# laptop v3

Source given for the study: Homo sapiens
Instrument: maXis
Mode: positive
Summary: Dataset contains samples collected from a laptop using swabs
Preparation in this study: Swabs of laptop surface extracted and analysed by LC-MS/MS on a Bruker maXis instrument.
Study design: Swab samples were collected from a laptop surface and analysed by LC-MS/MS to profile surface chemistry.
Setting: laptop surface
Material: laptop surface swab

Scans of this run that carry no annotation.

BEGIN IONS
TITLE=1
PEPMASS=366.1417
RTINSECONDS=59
149.0536 34
167.0844 31
176.0251 33
183.0160 42
183.1043 65
183.9830 37
193.0855 33
206.9825 37
207.0627 33
209.0725 44
212.0367 34
223.0809 36
223.9796 35
243.0930 44
280.0283 33
301.1465 31
351.1270 37
366.1378 100
END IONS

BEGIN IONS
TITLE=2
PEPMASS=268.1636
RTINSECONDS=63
98.9940 100
105.0654 91
147.0526 89
150.1018 76
157.0863 84
164.0371 89
171.0038 82
173.0512 100
177.0502 85
181.1297 98
183.1021 84
184.9634 100
193.0855 85
222.0851 93
228.0332 78
233.0451 78
249.1482 93
255.9294 89
END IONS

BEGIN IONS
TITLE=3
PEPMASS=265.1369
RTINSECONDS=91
97.9716 41
104.9450 39
149.0531 34
150.9848 36
158.9426 36
176.1567 42
187.0759 44
202.0568 37
206.0677 50
215.0264 35
215.9985 38
223.0902 41
246.0406 36
247.1273 39
249.1578 46
250.1559 35
263.1252 36
265.1383 100
END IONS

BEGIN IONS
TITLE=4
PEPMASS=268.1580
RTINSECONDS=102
95.0475 59
121.1032 71
136.0814 76
140.0864 69
147.0842 59
148.9737 68
152.0353 60
163.1548 68
166.0811 64
171.1003 63
197.0853 60
202.0462 60
211.1346 71
234.0909 65
235.1387 65
244.0181 61
249.1481 100
250.1727 64
END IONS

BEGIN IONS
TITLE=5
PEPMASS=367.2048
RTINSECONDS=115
119.1285 10
140.9156 10
181.0784 11
183.0936 16
183.1124 11
189.2443 11
205.0498 12
207.0994 16
209.1131 10
211.0875 10
243.0831 10
261.0441 11
279.0867 10
311.0854 10
349.1987 13
365.1332 100
365.2097 13
367.2075 26
END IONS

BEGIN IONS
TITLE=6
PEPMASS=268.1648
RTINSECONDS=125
56.9196 100
77.9499 91
98.9761 82
136.9198 77
145.0627 75
149.0948 75
161.0682 79
163.1138 96
181.0467 79
196.1202 75
199.8471 93
207.1456 77
210.0780 84
211.0966 91
228.1082 86
231.0701 95
231.1063 89
250.0654 100
END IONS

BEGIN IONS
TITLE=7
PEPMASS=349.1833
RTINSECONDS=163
95.0117 8
110.0367 17
111.0434 7
123.0432 6
125.0605 47
127.0405 13
138.0302 8
139.0382 27
153.0540 100
154.0613 53
155.0377 12
167.0688 7
170.0582 14
181.0467 7
185.0801 72
186.0859 6
213.0773 6
349.1825 62
END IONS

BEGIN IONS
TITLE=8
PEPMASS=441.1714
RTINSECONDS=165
121.0791 11
135.8190 12
147.1152 11
151.0753 12
170.1129 11
179.0880 19
185.0362 14
197.1490 11
202.0881 11
204.0717 20
205.0802 11
241.1406 23
242.1454 11
267.1584 19
271.1090 11
279.1450 12
356.9372 12
441.1756 100
END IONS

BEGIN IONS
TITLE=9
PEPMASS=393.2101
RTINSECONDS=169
98.9800 5
107.0537 5
119.0418 5
119.0873 6
123.0447 6
138.0388 5
146.0534 5
160.0576 6
167.0670 11
179.1172 7
201.0744 5
223.1022 6
267.1388 5
283.0408 5
327.0470 5
331.1703 6
334.1661 5
393.2076 100
END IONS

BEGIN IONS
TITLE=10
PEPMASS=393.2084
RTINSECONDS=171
117.0712 11
121.0660 9
123.0431 9
148.0622 9
151.0384 15
152.0448 10
160.0150 9
161.0656 17
167.0689 11
181.0439 11
189.0914 9
209.0771 11
214.1149 10
229.0672 10
243.0866 9
246.1407 9
251.1324 10
393.2085 100
END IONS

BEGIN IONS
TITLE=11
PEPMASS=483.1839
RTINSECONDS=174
98.9741 14
137.0586 33
178.0720 13
205.0672 15
223.0667 16
226.1182 13
239.1269 19
251.0715 15
251.1217 14
252.1575 14
265.0888 14
267.1618 19
282.0894 15
297.1199 21
298.1755 19
351.1328 14
481.2681 38
483.1828 100
END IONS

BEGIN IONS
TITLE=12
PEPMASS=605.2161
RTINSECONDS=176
137.0629 16
161.1364 8
165.0523 9
173.0460 8
211.0735 9
251.1262 8
255.0394 8
265.1531 11
267.1625 13
277.0911 8
281.1414 15
309.1697 8
365.1317 18
366.2151 9
419.1508 9
467.1869 10
575.1713 8
605.2198 100
END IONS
